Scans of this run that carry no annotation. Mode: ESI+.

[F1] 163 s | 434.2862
> 89.0590   357
> 133.0852   360
> 134.0898   20
> 177.1117   188
> 221.1370   68
> 227.1048   22
> 327.2001   32
> 371.2280   31
> 415.2533   999
> 416.2568   201
> 417.2589   47
> 432.2801   332

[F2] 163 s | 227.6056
> 89.0578   38
> 108.0432   23
> 109.0513   22
> 117.0384   30
> 126.0447   29
> 139.0513   57
> 144.0665   33
> 145.0182   124
> 148.0555   133
> 152.0580   32
> 160.0546   34
> 161.0641   309
> 162.0638   32
> 163.0258   233
> 164.9325   26
> 167.0708   24
> 174.0702   90
> 180.0996   72
> 181.0352   91
> 181.9482   40
> 183.0774   239
> 185.9500   30
> 186.9525   42
> 189.0414   67
> 196.0861   38
> 199.0352   33
> 205.0908   999
> 206.0982   73
> 207.0523   258
> 208.0976   38
> 215.0580   32
> 219.8632   25
> 225.0157   27
> 225.0654   58

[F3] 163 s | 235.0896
> 108.0452   75
> 124.0978   142
> 134.9731   110
> 138.0208   138
> 139.1786   134
> 140.9851   75
> 145.0139   86
> 146.0484   134
> 147.0373   354
> 158.9726   90
> 160.0445   303
> 161.0497   83
> 161.0669   114
> 164.0752   130
> 165.9918   71
> 175.0018   71
> 178.9949   90
> 181.0620   75
> 182.0571   271
> 202.9536   63
> 203.0186   110
> 204.0705   75
> 205.0887   193
> 206.8244   110
> 211.0503   75
> 212.0600   106
> 215.0592   90
> 226.9433   197
> 228.9111   71
> 233.0665   130
> 235.0907   999

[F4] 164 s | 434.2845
> 89.0593   283
> 133.0852   367
> 134.0875   35
> 177.1116   179
> 178.1140   21
> 221.1384   65
> 227.1042   22
> 265.1623   26
> 327.1998   29
> 371.2261   35
> 415.2535   999
> 416.2577   224
> 417.2605   47
> 432.2788   341

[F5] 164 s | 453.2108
> 393.2097   113
> 394.2122   30
> 451.2147   999
> 453.2120   138

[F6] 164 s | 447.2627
> 87.0427   97
> 89.0585   281
> 103.0374   567
> 104.0402   77
> 119.0701   23
> 121.0837   33
> 131.0687   79
> 133.0847   319
> 134.0901   39
> 147.0671   95
> 163.0961   25
> 177.1104   196
> 191.0905   71
> 192.0955   22
> 207.1262   46
> 221.1385   86
> 235.1171   88
> 251.1583   21
> 269.1596   21
> 279.1401   21
> 283.1770   23
> 309.1866   22
> 349.1804   23
> 383.2299   66
> 384.2298   21
> 385.1970   27
> 393.2115   218
> 394.2125   22
> 411.2204   71
> 415.2555   22
> 429.2325   999
> 430.2372   321
> 431.2372   51
> 447.2606   170

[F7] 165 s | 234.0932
> 103.0366   61
> 112.9896   81
> 117.9942   52
> 119.0002   55
> 138.0293   81
> 139.0554   230
> 147.0364   210
> 160.0285   107
> 163.0247   103
> 163.1469   123
> 164.9664   74
> 174.0739   71
> 178.9627   81
> 179.1010   61
> 181.0365   94
> 183.0761   184
> 193.0676   113
> 205.0518   84
> 205.0945   304
> 207.0539   197
> 215.0353   68
> 222.1447   65
> 225.0562   52
> 234.0924   999

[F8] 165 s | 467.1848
> 116.0699   36
> 131.0813   43
> 138.9837   29
> 189.0422   29
> 207.0564   28
> 210.9196   42
> 233.0692   31
> 233.1008   31
> 236.0085   42
> 255.0674   33
> 256.1393   56
> 274.8988   29
> 280.0409   29
> 289.0120   46
> 291.1099   40
> 291.3165   33
> 301.9652   32
> 308.1339   46
> 319.1906   32
> 319.9422   36
> 324.2083   28
> 327.1316   28
> 349.1820   87
> 350.1842   28
> 355.1309   42
> 375.9757   31
> 379.1781   38
> 407.1888   96
> 408.1900   35
> 423.9799   32
> 425.0793   31
> 441.1011   49
> 444.9958   39
> 446.1805   45
> 465.1955   999
> 467.1860   717

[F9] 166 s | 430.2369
> 87.0414   61
> 89.0592   617
> 90.0632   46
> 103.0374   295
> 107.0646   54
> 131.0307   23
> 131.0681   84
> 133.0857   642
> 134.0858   44
> 147.0668   83
> 156.0138   31
> 173.0808   24
> 175.0959   94
> 177.1109   286
> 178.0957   22
> 188.1178   27
> 191.0908   102
> 195.1185   26
> 207.1231   80
> 219.1226   41
> 221.1367   75
> 221.1592   32
> 233.0880   22
> 235.1153   42
> 267.9492   29
> 297.1916   26
> 318.1370   23
> 327.2028   31
> 341.1709   26
> 371.2231   90
> 382.9860   23
> 400.0048   29
> 411.2209   31
> 415.2545   999
> 416.2541   116
> 430.2343   181

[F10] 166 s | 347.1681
> 115.0522   185
> 126.0406   97
> 140.0797   60
> 215.0180   91
> 215.1242   110
> 220.0634   88
> 248.9867   63
> 254.9381   63
> 255.1112   69
> 257.1004   66
> 269.0158   56
> 273.1135   75
> 275.8738   63
> 282.0810   69
> 287.0125   113
> 287.1033   72
> 287.1496   110
> 345.1552   210
> 347.1662   999

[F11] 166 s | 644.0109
> 175.0943   86
> 209.0793   65
> 223.0310   92
> 246.9179   89
> 247.9402   65
> 251.1221   71
> 270.9210   68
> 276.1835   71
> 277.0312   59
> 280.9803   86
> 290.1545   71
> 354.9608   68
> 371.9839   114
> 383.1303   65
> 397.9533   74
> 398.0320   151
> 403.1255   77
> 445.9496   62
> 447.0636   102
> 487.0397   62
> 529.1864   77
> 531.2648   68
> 544.6797   92
> 564.3552   222
> 567.0950   99
> 588.0893   102
> 602.0323   139
> 603.0344   86
> 618.0028   74
> 621.9593   62
> 622.0111   62
> 623.0679   83
> 641.0074   314
> 641.5044   99
> 642.1759   77
> 644.0074   999

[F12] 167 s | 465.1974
> 83.0229   25
> 89.0628   31
> 181.0980   30
> 223.9868   31
> 239.1425   23
> 245.1178   22
> 293.0454   32
> 304.1092   35
> 315.8662   26
> 316.1594   34
> 317.0228   49
> 349.1783   39
> 352.8289   22
> 353.0247   19
> 363.0969   29
> 368.1524   26
> 368.9554   45
> 371.1521   27
> 371.2243   19
> 381.1837   17
> 383.2484   34
> 407.1825   84
> 408.1857   18
> 412.0219   23
> 417.1880   36
> 418.1466   28
> 434.9339   30
> 437.2941   34
> 462.2246   55
> 463.2911   24
> 465.1967   999

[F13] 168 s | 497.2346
> 116.9642   10
> 133.1021   9
> 222.2264   10
> 231.0930   11
> 256.1637   11
> 261.1227   9
> 273.0998   10
> 296.3601   7
> 311.2128   10
> 343.6864   12
> 353.1195   6
> 357.0853   6
> 366.9221   7
> 367.9479   9
> 373.1249   7
> 381.1655   7
> 401.1647   8
> 407.1982   11
> 420.2126   13
> 450.2361   8
> 451.2170   25
> 453.0777   9
> 453.2217   16
> 457.1891   7
> 458.1540   10
> 459.2832   15
> 474.0027   11
> 477.2490   12
> 478.2118   9
> 479.1548   7
> 479.2012   11
> 494.6028   6
> 494.6630   7
> 495.2412   235
> 497.2356   999

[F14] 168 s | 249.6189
> 89.0606   56
> 126.0443   49
> 130.0627   62
> 132.0580   54
> 135.0486   64
> 139.0491   186
> 140.0502   61
> 145.0170   268
> 147.0509   137
> 148.0573   135
> 160.0548   68
> 161.0148   74
> 161.0628   314
> 162.0614   47
> 163.0268   238
> 171.0275   52
> 174.0708   167
> 177.0381   66
> 180.9059   66
> 181.0371   179
> 183.0778   505
> 189.0441   549
> 196.0837   98
> 204.1102   47
> 205.0366   71
> 205.0914   365
> 207.0531   493
> 213.1525   71
> 227.0646   52
> 227.1030   999
> 228.1107   106
> 229.0996   59
> 233.0741   365
> 247.0849   51

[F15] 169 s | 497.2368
> 437.2409   44
> 438.2657   17
> 495.1366   17
> 495.2397   850
> 497.2356   999

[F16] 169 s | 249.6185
> 104.0307   47
> 124.9918   43
> 125.0961   40
> 126.0450   108
> 128.0365   50
> 129.0513   43
> 133.0634   45
> 133.0857   71
> 135.0495   41
> 139.0529   72
> 145.0132   94
> 148.0548   48
> 151.0254   40
> 152.0597   45
> 160.0395   44
> 161.0646   434
> 163.0281   261
> 165.0887   40
> 169.1201   43
> 174.0734   133
> 181.0358   102
> 183.0775   330
> 189.0427   252
> 191.0739   58
> 196.0840   130
> 199.7743   89
> 205.0378   85
> 205.0919   439
> 207.0558   680
> 218.1024   116
> 218.2104   51
> 225.0640   45
> 227.0554   55
> 227.1032   999
> 228.1076   78
> 233.0690   414

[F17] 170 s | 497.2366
> 437.2342   111
> 495.2415   999
> 497.2357   175

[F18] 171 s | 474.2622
> 87.0426   66
> 89.0589   310
> 103.0377   121
> 131.0695   32
> 133.0851   413
> 177.1112   255
> 191.0917   24
> 221.1392   64
> 235.1189   32
> 265.1624   29
> 327.2031   22
> 371.2239   29
> 415.2505   35
> 459.2797   999
> 460.2792   150
> 474.2614   31

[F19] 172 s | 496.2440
> 437.2364   422
> 438.2448   69
> 496.2452   999

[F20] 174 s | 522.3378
> 87.0434   42
> 89.0589   343
> 133.0853   421
> 134.0882   30
> 175.0961   26
> 177.1112   212
> 178.1151   20
> 221.1376   71
> 265.1645   38
> 309.1887   28
> 415.2495   22
> 459.2767   35
> 503.3061   999
> 504.3082   212
> 505.3126   52
> 520.3337   890
> 522.3353   34

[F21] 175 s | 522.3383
> 87.0434   36
> 89.0589   513
> 90.0626   29
> 133.0854   516
> 134.0884   40
> 177.1114   223
> 178.1158   29
> 221.1374   63
> 265.1657   36
> 309.1910   35
> 353.2175   25
> 415.2524   25
> 459.2794   31
> 503.3059   999
> 504.3098   235
> 505.3139   52
> 520.3331   959
> 522.3378   47

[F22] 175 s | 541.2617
> 136.9775   10
> 163.0281   5
> 166.0841   5
> 177.1130   9
> 196.0214   6
> 199.0831   7
> 219.0719   7
> 230.1383   7
> 237.0293   7
> 242.0854   6
> 255.0800   7
> 265.0197   5
> 295.1001   7
> 305.1597   8
> 319.0584   7
> 345.3236   12
> 350.1977   10
> 361.0697   8
> 383.7733   8
> 390.8555   6
> 394.1390   6
> 423.0833   6
> 431.0238   7
> 431.1231   8
> 433.6517   8
> 433.9597   7
> 442.2784   7
> 448.9671   7
> 451.2032   12
> 465.8997   7
> 492.3801   9
> 499.8120   12
> 515.1060   7
> 539.1628   9
> 539.2654   164
> 541.2626   999

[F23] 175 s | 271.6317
> 84.9593   72
> 89.0588   56
> 139.0525   48
> 145.0189   181
> 156.0093   50
> 161.0644   300
> 163.0271   269
> 174.0719   87
> 181.0401   99
> 183.0768   157
> 189.0434   153
> 196.0858   141
> 205.0908   209
> 207.0519   368
> 208.0570   68
> 218.0996   121
> 225.0685   59
> 227.1040   354
> 233.0714   301
> 235.0760   50
> 249.1171   999
> 251.0786   540
> 252.0828   51
> 259.0857   50

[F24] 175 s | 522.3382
> 87.0432   32
> 89.0587   376
> 90.0619   21
> 131.0708   22
> 133.0851   439
> 134.0884   28
> 177.1119   210
> 178.1162   23
> 221.1371   65
> 265.1641   36
> 309.1890   29
> 415.2523   27
> 459.2816   21
> 503.3061   999
> 504.3086   215
> 505.3120   52
> 520.3324   906
> 522.3369   49

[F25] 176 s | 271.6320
> 145.0186   96
> 156.0082   52
> 157.0159   48
> 161.0628   181
> 163.0285   247
> 171.0368   47
> 174.0732   156
> 181.0356   55
> 183.0762   230
> 189.0441   224
> 196.0854   220
> 205.0940   247
> 207.0539   385
> 218.0966   105
> 224.1109   47
> 226.0771   62
> 227.1021   399
> 233.0722   289
> 247.1172   62
> 248.9266   52
> 249.1184   999
> 249.7569   48
> 250.1177   69
> 251.0780   308

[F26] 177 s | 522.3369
> 89.0588   337
> 133.0853   395
> 177.1114   207
> 221.1398   77
> 265.1662   31
> 309.1902   35
> 327.2018   22
> 459.2790   26
> 503.3061   999
> 504.3094   196
> 505.3133   61
> 520.3325   880
> 522.3392   47

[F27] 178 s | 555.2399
> 133.0786   62
> 159.0258   44
> 164.9205   68
> 189.0446   44
> 257.1089   46
> 265.0982   60
> 272.8819   42
> 275.1339   64
> 277.0899   40
> 295.0471   44
> 298.1033   42
> 301.0552   50
> 322.8755   62
> 322.9261   48
> 324.1353   42
> 341.9502   38
> 358.9641   62
> 368.1045   70
> 388.9903   64
> 394.0546   56
> 437.2340   88
> 449.1870   84
> 477.1266   52
> 485.9478   60
> 494.1194   46
> 496.2334   98
> 497.2341   112
> 502.0757   58
> 516.0524   38
> 530.9956   58
> 533.0925   46
> 552.2023   56
> 553.0276   38
> 553.2463   999
> 553.3017   42
> 555.2460   795

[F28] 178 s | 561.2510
> 87.0409   60
> 89.0610   290
> 107.0664   49
> 133.0626   62
> 133.0852   476
> 134.0838   54
> 135.1175   64
> 171.0510   54
> 177.1118   192
> 221.1383   51
> 223.1546   70
> 263.1380   47
> 283.1813   76
> 304.0258   66
> 347.1125   58
> 355.9676   64
> 371.2098   56
> 396.1288   66
> 441.0885   47
> 442.4984   56
> 456.4488   51
> 466.1703   68
> 477.7232   58
> 485.8460   68
> 493.2735   47
> 510.0835   56
> 516.7650   49
> 540.2489   47
> 541.1114   49
> 547.1871   58
> 547.3285   799
> 548.2897   64
> 548.3448   97
> 551.2379   76
> 559.0393   58
> 561.2531   999

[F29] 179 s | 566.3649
> 87.0428   33
> 89.0586   366
> 133.0851   360
> 134.0897   21
> 177.1120   129
> 221.1372   39
> 547.3326   658
> 548.3360   145
> 549.3369   41
> 564.3582   999
> 566.3644   56

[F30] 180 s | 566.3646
> 89.0588   275
> 133.0853   326
> 134.0899   25
> 175.0959   21
> 177.1111   127
> 221.1373   42
> 309.1892   22
> 547.3323   631
> 548.3358   157
> 549.3376   43
> 564.3593   999
> 566.3640   48

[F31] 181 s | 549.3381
> 87.0426   69
> 89.0588   673
> 90.0626   22
> 131.0701   51
> 133.0852   808
> 134.0891   52
> 175.0950   33
> 177.1114   499
> 178.1160   49
> 221.1383   180
> 222.1396   21
> 239.1482   20
> 265.1641   81
> 283.1727   34
> 309.1895   81
> 327.2026   38
> 353.2154   56
> 371.2279   32
> 397.2444   27
> 459.2797   46
> 503.3043   62
> 547.3326   999
> 549.3331   53

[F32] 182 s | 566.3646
> 87.0427   24
> 89.0591   320
> 133.0853   336
> 134.0864   23
> 177.1110   154
> 221.1379   49
> 547.3327   616
> 548.3373   174
> 549.3395   37
> 564.3589   999
> 566.3654   92

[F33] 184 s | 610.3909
> 87.0436   25
> 89.0590   266
> 133.0854   303
> 177.1116   119
> 221.1370   28
> 591.3577   428
> 592.3615   124
> 593.3615   23
> 608.3854   999
> 610.3943   63

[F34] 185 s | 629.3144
> 89.0602   12
> 138.0643   7
> 199.8503   8
> 200.1005   7
> 226.8100   8
> 234.9661   12
> 246.1293   9
> 260.8866   9
> 264.0568   10
> 287.1478   10
> 304.9858   9
> 307.2130   8
> 315.1591   55
> 316.1654   11
> 323.1389   11
> 331.1529   8
> 342.1571   10
> 360.0016   8
> 370.1507   7
> 373.0892   8
> 387.9121   16
> 403.0747   8
> 408.4569   10
> 437.2279   14
> 453.0764   8
> 454.7608   7
> 513.9009   12
> 539.2818   7
> 569.3099   16
> 570.3223   13
> 581.1038   7
> 588.4495   10
> 622.7931   7
> 626.3240   8
> 627.3250   144
> 629.3119   999

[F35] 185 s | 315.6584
> 89.0589   41
> 111.0437   26
> 139.0510   33
> 144.0785   97
> 145.0155   61
> 161.0634   33
> 163.0336   78
> 166.0920   48
> 167.0891   31
> 174.0725   36
> 177.1095   38
> 183.0817   83
> 188.1032   59
> 189.0466   64
> 196.0906   34
> 205.0882   48
> 207.0537   136
> 218.0999   90
> 232.1342   31
> 233.0702   110
> 235.0779   28
> 240.1110   36
> 251.0788   187
> 262.1260   54
> 271.1320   84
> 277.0961   128
> 278.1018   36
> 293.1440   223
> 294.1451   40
> 295.1099   27
> 303.1130   48
> 315.6592   999

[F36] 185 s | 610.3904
> 87.0424   22
> 89.0587   270
> 133.0855   288
> 177.1119   93
> 221.1393   31
> 591.3584   451
> 592.3616   117
> 593.3647   26
> 608.3843   999
> 610.3886   63

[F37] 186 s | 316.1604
> 89.0587   331
> 132.0497   90
> 134.0927   136
> 144.0753   202
> 145.0178   134
> 161.0668   191
> 163.0273   107
> 166.0920   99
> 174.0713   127
> 175.0940   114
> 182.0356   110
> 183.0751   162
> 185.0296   81
> 189.0440   353
> 196.0816   160
> 205.0873   107
> 207.0559   554
> 218.1022   272
> 221.0946   90
> 225.0764   72
> 228.1070   83
> 232.1226   77
> 233.0676   552
> 233.1276   70
> 234.0739   88
> 240.1080   219
> 251.0800   394
> 252.0811   101
> 259.1026   121
> 271.1306   265
> 277.0801   105
> 277.7614   88
> 292.0959   68
> 293.1444   992
> 306.0163   107
> 316.1588   999

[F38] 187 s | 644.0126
> 81.0718   130
> 90.0598   198
> 138.0896   167
> 186.9655   151
> 191.1023   125
> 242.9066   146
> 246.9383   125
> 268.9204   135
> 275.9336   130
> 277.1017   250
> 287.1552   135
> 309.9683   161
> 320.9615   161
> 327.0858   255
> 334.1478   130
> 340.9641   167
> 343.1888   260
> 347.1350   182
> 412.8925   156
> 425.1453   135
> 429.2153   255
> 443.1436   146
> 475.9937   140
> 484.2428   151
> 499.1721   135
> 529.1821   296
> 545.1470   161
> 583.2868   198
> 602.0107   239
> 603.0254   135
> 609.1862   161
> 638.9667   135
> 641.0013   172
> 641.2971   775
> 642.2916   286
> 644.0066   999

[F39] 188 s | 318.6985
> 80.0546   126
> 87.0428   38
> 89.0588   932
> 90.0614   65
> 102.0667   240
> 107.0709   35
> 111.0722   46
> 124.0797   178
> 131.0685   37
> 133.0849   999
> 134.0901   50
> 142.0881   29
> 146.0934   117
> 151.0966   25
> 155.0989   245
> 164.1052   61
> 168.1066   42
> 177.1120   398
> 178.1150   36
> 199.1267   66
> 221.1367   91
> 239.1513   21
> 283.1740   23

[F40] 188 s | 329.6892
> 89.0588   999
> 89.9525   20
> 90.0585   30
> 133.0851   433
> 134.0895   79
> 144.0772   508
> 166.0909   425
> 168.0528   26
> 175.0942   51
> 177.1116   180
> 178.1143   31
> 187.1085   22
> 188.1022   283
> 210.1134   71
> 211.0750   21
> 217.1074   25
> 221.0582   22
> 221.1345   86
> 236.0045   23
> 265.1627   63
> 283.1717   79
> 305.1663   31
> 313.0865   21

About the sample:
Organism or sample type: Homo sapiens
Instrument: maXis
Study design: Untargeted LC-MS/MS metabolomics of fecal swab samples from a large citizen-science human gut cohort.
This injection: clinical group: healthy; extract: 90% ethanol, resuspended in 50% methanol; material: feces
Data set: AmericanGut3K dataset
